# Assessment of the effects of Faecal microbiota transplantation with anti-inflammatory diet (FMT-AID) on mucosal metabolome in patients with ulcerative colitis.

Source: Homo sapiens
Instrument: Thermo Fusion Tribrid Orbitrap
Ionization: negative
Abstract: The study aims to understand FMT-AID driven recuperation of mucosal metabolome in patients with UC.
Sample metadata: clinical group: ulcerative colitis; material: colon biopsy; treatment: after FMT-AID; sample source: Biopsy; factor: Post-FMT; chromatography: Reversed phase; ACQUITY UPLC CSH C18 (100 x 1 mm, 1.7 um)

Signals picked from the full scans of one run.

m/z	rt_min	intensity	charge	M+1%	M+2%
172.9579	12.57	6.8e3	-	-	-
119.9468	12.60	7.7e4	-	-	-
219.8454	12.60	6.3e4	-	-	-
315.8335	12.60	3.6e4	-	-	-
162.8390	12.60	2.9e4	-	-	-
219.9516	12.60	2.4e4	-	-	-
180.8996	12.60	1.8e4	-	-	-
94.9249	12.60	1.8e4	-	-	-
135.8946	12.60	1.4e4	-	-	-
257.0070	12.60	1.4e4	-	-	-
154.8984	12.60	1.3e4	-	-	-
305.0182	12.60	1.1e4	-	-	-
269.8380	12.60	9.6e3	-	-	-
290.8735	12.60	7.9e3	-	-	-
617.9596	12.60	7.3e3	-	-	-
256.8465	12.60	6.9e3	-	-	-
91.0131	12.63	4.2e4	-	-	-
324.5293	12.63	1.4e4	-	-	-
242.1763	12.63	7.2e3	-	-	-
236.8577	12.63	7.2e3	-	-	-
216.8538	12.63	6.6e3	-	-	-
157.8629	12.63	6.5e3	-	-	-
181.9174	12.63	6.1e3	-	-	-
177.9569	12.66	2.9e4	-	-	-
547.9574	12.66	2.0e4	-	-	-
187.8736	12.66	1.5e4	-	-	-
171.8319	12.66	1.1e4	-	-	-
223.8396	12.66	1.0e4	-	-	-
136.8916	12.69	4.2e4	-	-	-
167.8366	12.69	3.3e4	-	-	-
169.8335	12.69	2.7e4	-	-	-
317.8305	12.69	2.5e4	-	-	-
259.8163	12.69	2.0e4	-	-	-
209.8338	12.69	1.4e4	-	-	-
271.9294	12.69	1.4e4	-	-	-
316.5318	12.69	1.1e4	-	-	-
658.9863	12.69	9.1e3	-	-	-
582.8810	12.69	8.8e3	-	-	-
266.8509	12.69	6.5e3	-	-	-
133.0141	12.69	6.0e3	-	-	-
